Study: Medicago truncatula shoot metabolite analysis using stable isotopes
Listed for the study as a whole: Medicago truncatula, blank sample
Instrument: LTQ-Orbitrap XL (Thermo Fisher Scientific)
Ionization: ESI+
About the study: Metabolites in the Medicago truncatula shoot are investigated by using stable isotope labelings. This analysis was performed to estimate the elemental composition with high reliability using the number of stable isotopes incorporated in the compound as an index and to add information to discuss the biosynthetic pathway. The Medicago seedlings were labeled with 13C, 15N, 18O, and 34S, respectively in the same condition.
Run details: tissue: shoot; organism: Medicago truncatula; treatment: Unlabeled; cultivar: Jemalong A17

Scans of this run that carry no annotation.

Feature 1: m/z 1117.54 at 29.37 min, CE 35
over 40%:
630.94 954.84 743.32 613.25 760.93 761.53 567.29 455.33 715.41 779.16 641.33 437.43 391.40 890.83
10 to 40%:
1099.20 1081.27 649.27 504.10

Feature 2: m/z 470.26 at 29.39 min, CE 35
over 40%:
338.97 293.93 275.91
10 to 40%:
382.21 172.07 141.03
up to 10%:
451.33 257.94 452.18 235.75 150.15 425.21 424.49 154.05 249.14

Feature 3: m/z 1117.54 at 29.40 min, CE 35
over 40%:
631.13 761.34 567.44 437.43 937.19 455.36 1032.87 743.29
10 to 40%:
613.43 793.28 779.31 423.64 890.90 838.64 760.64 409.81 781.74 635.20

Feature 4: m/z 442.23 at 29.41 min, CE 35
over 40%:
425.29 352.24 351.50
10 to 40%:
399.32 397.33 369.93 250.00 176.85 249.18 177.93 277.15
up to 10%:
311.12 299.19 337.92 426.18 339.31 347.39 248.27

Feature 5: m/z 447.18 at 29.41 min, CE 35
over 40%:
389.23
10 to 40%:
316.11 359.16 315.40
up to 10%:
213.08 287.16 214.14 345.28

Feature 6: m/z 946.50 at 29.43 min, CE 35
over 40%:
634.83 455.35 472.92 902.65 928.68 766.50
10 to 40%:
473.54 681.47 408.94 619.73 861.65 884.30 635.97 783.63 911.24 811.07 586.88 914.45

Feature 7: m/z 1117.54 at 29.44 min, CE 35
over 40%:
612.94 936.88 588.82 955.07
10 to 40%:
630.75 455.31 901.14 696.84 641.42 1098.37 873.24 839.11 834.79 473.25 557.61 382.07 631.56 1032.60

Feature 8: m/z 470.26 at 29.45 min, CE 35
over 40%:
339.16 294.04 275.94
10 to 40%:
382.24 171.99 338.43 452.27 407.05 451.40 141.22 293.01 425.31
up to 10%:
424.37 311.12 249.01 230.93 423.41 442.38

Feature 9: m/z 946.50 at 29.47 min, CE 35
over 40%:
902.51 928.50 473.22 885.68
10 to 40%:
634.89 457.19 456.27 914.07 766.63 455.31 736.53 639.23 861.72 792.14 411.19 890.00 709.13 647.32

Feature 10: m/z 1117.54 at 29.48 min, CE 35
over 40%:
1099.38 839.03 1085.54 455.36 613.35 855.55
10 to 40%:
891.16 987.70 563.47 697.50 586.56 411.16 1070.54 567.46 743.82 640.72 1057.33 763.09

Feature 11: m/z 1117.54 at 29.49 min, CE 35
over 40%:
1072.48 439.09 581.53
10 to 40%:
1052.96 567.89 707.25 440.30 682.87 1017.91 826.38 423.23 903.98 497.15 632.12 896.38 1086.19 919.72 1074.50

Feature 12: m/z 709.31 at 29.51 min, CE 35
over 40%:
677.12
10 to 40%:
645.23
up to 10%:
586.34

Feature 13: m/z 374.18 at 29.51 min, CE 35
over 40%:
356.96
10 to 40%:
234.99 253.00
up to 10%:
338.86 358.24

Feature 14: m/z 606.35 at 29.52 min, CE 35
over 40%:
313.18 588.45 561.01 570.47
10 to 40%:
571.20 553.18 562.50 323.16 295.30 574.15 542.88 587.54 560.36 547.61 311.39 544.33 309.34 385.22

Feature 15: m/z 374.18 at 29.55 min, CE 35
over 40%:
356.98
10 to 40%:
235.09 253.06
up to 10%:
338.99 358.17

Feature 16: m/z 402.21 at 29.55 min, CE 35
over 40%:
235.05 357.21
10 to 40%:
358.32 253.11 339.21 356.60 217.19 321.27
up to 10%:
338.56 384.34 207.16 383.41 171.10 382.04

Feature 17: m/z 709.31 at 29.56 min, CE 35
over 40%:
677.07
10 to 40%:
586.26 645.17
up to 10%:
554.24 664.17 552.31 469.30 691.42 659.08 690.36

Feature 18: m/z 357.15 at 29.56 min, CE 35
over 40%:
235.05
10 to 40%:
253.04 339.10
up to 10%:
321.07 207.26

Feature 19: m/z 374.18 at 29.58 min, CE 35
over 40%:
356.98
10 to 40%:
235.03
up to 10%:
253.05 358.07 338.91

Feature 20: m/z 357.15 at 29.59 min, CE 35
over 40%:
235.04
10 to 40%:
253.04 339.25
up to 10%:
338.60 321.09

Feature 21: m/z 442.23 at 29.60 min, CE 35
over 40%:
369.01 424.51 176.95 350.92 249.08
10 to 40%:
423.50 247.15 276.13 265.12 368.37 379.08 231.09
up to 10%:
354.21 316.96 248.46 159.21 176.22 201.14

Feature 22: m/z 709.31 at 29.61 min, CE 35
over 40%:
677.13
10 to 40%:
552.10 659.15 586.18 645.23 664.06 691.40
up to 10%:
469.30 690.50 554.28 627.15 665.56 646.20 673.37 403.16 595.49 443.33

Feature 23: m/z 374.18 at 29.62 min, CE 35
over 40%:
356.93
10 to 40%:
235.05 253.05
up to 10%:
338.92 358.03

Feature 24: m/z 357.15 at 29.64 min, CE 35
over 40%:
235.00
10 to 40%:
253.09 339.10
up to 10%:
338.34 321.10

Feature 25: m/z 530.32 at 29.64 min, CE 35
over 40%:
295.06 258.91
10 to 40%:
310.96 241.07 422.85 277.10 233.00 291.23 363.41 223.04 442.05 162.92 158.88
up to 10%:
217.02 512.01 198.13 261.18 449.29

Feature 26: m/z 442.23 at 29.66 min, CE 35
over 40%:
368.99 424.50 176.93
10 to 40%:
249.02 351.03 368.11 176.17 423.01
up to 10%:
246.97 231.17 397.21 395.19 317.12 276.01

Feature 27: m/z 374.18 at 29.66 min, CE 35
over 40%:
356.99
10 to 40%:
235.01 253.16
up to 10%:
338.95 358.16

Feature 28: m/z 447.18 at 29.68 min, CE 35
over 40%:
389.25
10 to 40%:
212.06 359.17 315.98 315.22
up to 10%:
345.23

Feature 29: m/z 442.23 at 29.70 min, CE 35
over 40%:
368.89 424.48 176.92
10 to 40%:
248.96 351.04 423.39 368.24 231.04 176.28 422.77
up to 10%:
397.24 389.15 247.06 317.04 379.27 395.04 407.25 334.83

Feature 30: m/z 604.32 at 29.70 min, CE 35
over 40%:
586.81 293.32 311.20
10 to 40%:
585.78 481.23 231.09 569.18 540.99 275.37
up to 10%:
310.54 505.06 347.15 594.69 317.35 321.09 506.49 356.23 560.39

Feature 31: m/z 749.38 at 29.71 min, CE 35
over 40%:
465.43 419.36 731.44 705.55
10 to 40%:
421.40 645.18 717.21 368.13 483.00 703.12 730.50 247.26 605.53 508.22 664.07 525.64 687.44 437.35

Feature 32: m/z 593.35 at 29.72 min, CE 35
over 40%:
575.26 549.38
10 to 40%:
548.37 557.15 287.19 547.12 289.22
up to 10%:
447.30 539.17 561.12 511.33 521.36 495.39 359.30 437.27 566.35 509.42 508.44

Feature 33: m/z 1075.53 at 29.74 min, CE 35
over 40%:
929.01
10 to 40%:
611.24 453.26 699.23 748.71 541.29 435.44 629.27
up to 10%:
471.26 736.96 565.44 523.29 766.85 407.41 433.35 716.96 705.04 928.35

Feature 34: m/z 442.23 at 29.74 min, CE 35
over 40%:
351.07 368.83 424.49 389.29 423.49 248.95 231.05 176.69
10 to 40%:
316.99 388.69 371.14 379.27 276.04 407.24 247.11 285.18 299.16 406.53

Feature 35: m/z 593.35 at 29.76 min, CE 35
over 40%:
575.10 549.18
10 to 40%:
546.93 557.17 561.15
up to 10%:
447.05 327.21 309.17 287.32 583.91 524.87 534.40 576.02 529.43 539.51 411.23 478.81 507.13

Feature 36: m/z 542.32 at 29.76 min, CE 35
over 40%:
249.09
10 to 40%:
524.16
up to 10%:
496.92 173.01 510.06

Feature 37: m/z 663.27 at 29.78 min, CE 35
over 40%:
631.29 645.99
10 to 40%:
540.22 645.17 630.24 345.03
up to 10%:
313.24 613.47 477.21 614.21 478.32 598.36 599.44 509.95 510.60 301.30 506.18

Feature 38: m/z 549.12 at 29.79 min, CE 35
over 40%:
513.18 301.11
10 to 40%:
343.27 409.20 531.30 367.13
up to 10%:
495.23 283.26 530.59

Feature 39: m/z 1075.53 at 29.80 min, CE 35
over 40%:
1039.41 926.50 927.41 873.48 1031.32 913.17
10 to 40%:
881.61 1043.85 1004.72 391.44 723.58 877.52 836.35 801.28 1002.48 946.12 696.27 645.53

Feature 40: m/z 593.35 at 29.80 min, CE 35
over 40%:
575.28 549.23
10 to 40%:
548.30 447.26 530.25
up to 10%:
289.10 507.93 327.24 547.14 417.25 507.02 343.82 511.14 345.16 283.10 453.08 451.40 433.17

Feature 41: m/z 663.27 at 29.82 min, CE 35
over 40%:
646.08
10 to 40%:
631.28 645.45 345.10 476.25 629.13 540.32
up to 10%:
630.22 313.23 301.16 477.22 302.27 614.15 597.31 478.32 644.60

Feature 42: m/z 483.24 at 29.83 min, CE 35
over 40%:
336.95 465.32 426.86 318.87 235.01 464.46
10 to 40%:
230.97 437.17 391.12 217.17 374.68 438.17 439.32 409.10 390.31 301.00 375.32 419.33

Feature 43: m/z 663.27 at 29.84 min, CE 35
over 40%:
632.24 646.17 647.17
10 to 40%:
540.65 541.50 631.13 620.07
up to 10%:
618.34 477.31 614.30 345.31 600.35 457.26 443.16 645.23 346.27 301.25 525.66

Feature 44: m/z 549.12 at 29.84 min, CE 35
over 40%:
513.22 301.24
10 to 40%:
531.03 343.25 409.18 495.17 283.30 367.24
up to 10%:
503.10 505.17

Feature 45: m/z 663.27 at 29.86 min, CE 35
over 40%:
646.13
10 to 40%:
476.22 629.24 645.47 631.30 345.08 540.24 630.41 477.23 597.25
up to 10%:
313.27 302.26 614.11 478.16 301.24 598.31 508.29 644.31

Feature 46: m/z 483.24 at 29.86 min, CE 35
over 40%:
337.04 465.22 319.03 409.10
10 to 40%:
427.01 235.04 231.11 249.03 464.45 374.75 408.24 439.38 451.30 437.32 217.17 351.07 455.27 419.52

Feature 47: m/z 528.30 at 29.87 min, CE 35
over 40%:
483.06
10 to 40%:
408.98 249.02 216.89 392.73 426.99 337.22 464.71 374.94 390.92 231.06 482.35 310.05
up to 10%:
235.11 510.40 336.53 465.37 160.99

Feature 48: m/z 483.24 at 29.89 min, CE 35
over 40%:
336.90 465.07 408.99 318.91
10 to 40%:
426.91 447.02 248.99 464.24 235.22 429.07 390.93 392.92 375.13 231.01 217.20 437.17 234.61 357.15

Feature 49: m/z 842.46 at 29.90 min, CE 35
over 40%:
824.58 634.24 807.16
10 to 40%:
756.76 796.27 799.45 505.18 478.16 275.23 634.98 423.53 469.38 788.59 797.16 662.26 798.42 633.11 550.96

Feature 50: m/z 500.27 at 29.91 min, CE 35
over 40%:
483.04 482.26 481.17
10 to 40%:
455.17 437.29 464.95 468.24 403.47 456.44 464.21 419.08 463.42 249.08 334.62 235.05 491.52 371.27 231.27

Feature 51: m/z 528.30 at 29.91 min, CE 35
over 40%:
482.87
10 to 40%:
248.89 216.81 409.08 336.96 426.83 390.93 392.86 234.74 231.09 464.62 310.09
up to 10%:
375.22 496.15 510.15 319.07 408.40 465.29

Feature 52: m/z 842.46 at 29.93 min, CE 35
over 40%:
807.07 824.95 760.94
10 to 40%:
455.39 789.24 778.89 501.35 743.13 518.95 307.06 633.28
up to 10%:
788.57 806.26 770.87 577.44 824.23 823.60 725.16

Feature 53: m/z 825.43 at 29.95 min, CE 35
over 40%:
513.32 781.40 807.48 514.42 457.41 532.50 536.43 658.47
10 to 40%:
684.29 779.43 765.66 806.86 559.44 597.33 531.11 627.62 663.68 576.19

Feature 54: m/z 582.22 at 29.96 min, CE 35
over 40%:
565.06 529.02 564.25 383.29 341.19
10 to 40%:
359.15 511.10 317.20 425.18 181.16
up to 10%:
547.10 493.08 207.17 407.14

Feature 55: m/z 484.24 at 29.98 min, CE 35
over 40%:
375.01 392.80 145.04 377.12 231.05
10 to 40%:
213.11 228.96 465.30 343.18 466.38
up to 10%:
438.92 153.09 374.35 361.37 316.91 391.79 409.65 291.09

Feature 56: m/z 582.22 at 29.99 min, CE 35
over 40%:
564.99 564.13 529.06 341.11
10 to 40%:
383.25 359.03 511.06 317.17 425.24
up to 10%:
181.08 547.15 207.24 528.13 492.91

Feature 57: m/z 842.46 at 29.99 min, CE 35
over 40%:
645.11 824.56 796.19 575.37
10 to 40%:
576.48 505.88 471.17 792.12 478.46 699.17 634.24 601.77 806.63 499.17 439.30 293.49 389.22 385.61

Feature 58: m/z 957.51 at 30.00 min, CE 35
over 40%:
935.15 578.18 940.18 438.45 632.08 894.52
10 to 40%:
744.41 841.05 596.70 920.37 774.34 442.17 598.33 604.78 767.36 469.40 572.83 569.45

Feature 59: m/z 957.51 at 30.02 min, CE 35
over 40%:
811.19
10 to 40%:
623.70 636.00 601.42 630.61 501.48 595.51 760.28 819.35 613.19 735.26 755.45 681.74 715.59 379.70 825.30 911.22 631.47

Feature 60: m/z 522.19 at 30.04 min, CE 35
over 40%:
490.19 401.23
10 to 40%:
399.24
up to 10%:
400.41

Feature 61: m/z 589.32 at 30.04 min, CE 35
over 40%:
545.37
10 to 40%:
571.24 543.48 529.29 553.47 547.61 527.50
up to 10%:
491.54 559.60 503.85 456.13 454.87 458.12 421.37 535.46 530.42 252.45 235.16

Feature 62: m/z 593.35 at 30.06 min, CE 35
over 40%:
575.02
10 to 40%:
557.02 574.22
up to 10%:
539.28 309.15 560.23 521.44

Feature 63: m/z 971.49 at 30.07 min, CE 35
over 40%:
627.32 927.34 924.98 468.93 742.54 953.16 886.44 693.63 663.66 645.08
10 to 40%:
939.22 795.26 695.45 845.34 882.60 377.30 940.28 881.35

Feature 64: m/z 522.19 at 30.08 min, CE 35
over 40%:
490.19 401.23
10 to 40%:
399.27
up to 10%:
400.44 477.29 504.37

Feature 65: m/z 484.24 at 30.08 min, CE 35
over 40%:
392.75 145.08 375.16 377.03 466.39
10 to 40%:
421.23 231.13 438.06 361.13 448.24 465.64 228.85 356.95 439.34 153.01 289.31 301.33 362.09

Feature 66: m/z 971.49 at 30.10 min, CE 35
over 40%:
825.13
10 to 40%:
627.25 469.29 645.02 451.44 633.04
up to 10%:
824.49 663.10 809.08 644.39 609.30 647.20 486.59 433.47 953.13 439.36

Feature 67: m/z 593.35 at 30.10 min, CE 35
over 40%:
575.11
10 to 40%:
574.49 557.38
up to 10%:
273.27 561.28 549.12 547.18 556.70 573.62 271.30 511.12 495.43 326.98 509.21 542.39 539.40 508.23 507.14

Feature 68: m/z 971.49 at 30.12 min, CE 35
over 40%:
909.22 465.20 391.01 772.23 884.52 747.25 826.05 940.15 816.33
10 to 40%:
741.49 954.46 928.96 580.64 303.44 665.26 633.95 484.95 843.24

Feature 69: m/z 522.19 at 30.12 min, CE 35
over 40%:
490.26 399.22
10 to 40%:
401.10
up to 10%:
400.26 369.16

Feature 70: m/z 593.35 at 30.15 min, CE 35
over 40%:
575.18
10 to 40%:
557.08 549.44 561.03 271.23
up to 10%:
574.41 548.19 507.64 327.14 521.42 533.70 563.09 531.32 399.48 562.35 309.19 546.95 366.15

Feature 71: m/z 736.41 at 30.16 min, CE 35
over 40%:
443.21 425.36
10 to 40%:
275.27 369.25 315.30
up to 10%:
355.30 424.70 319.12 231.21 341.21 257.32

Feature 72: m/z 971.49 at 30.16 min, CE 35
over 40%:
953.84 928.21 633.92
10 to 40%:
796.69 831.42 955.28 747.27 940.36 825.84 647.97 825.14 645.75 610.47 672.49 613.54 922.23 453.47 936.29

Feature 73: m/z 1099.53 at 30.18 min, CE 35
over 40%:
755.28 597.10 773.03
10 to 40%:
615.28 953.18 790.89 952.50 453.22 761.18 936.96 435.45 579.31
up to 10%:
611.37 772.34 754.67 614.48 1081.10 936.28

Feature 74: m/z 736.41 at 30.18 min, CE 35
over 40%:
443.22 425.24
10 to 40%:
275.25 315.28
up to 10%:
319.23 231.27 355.36
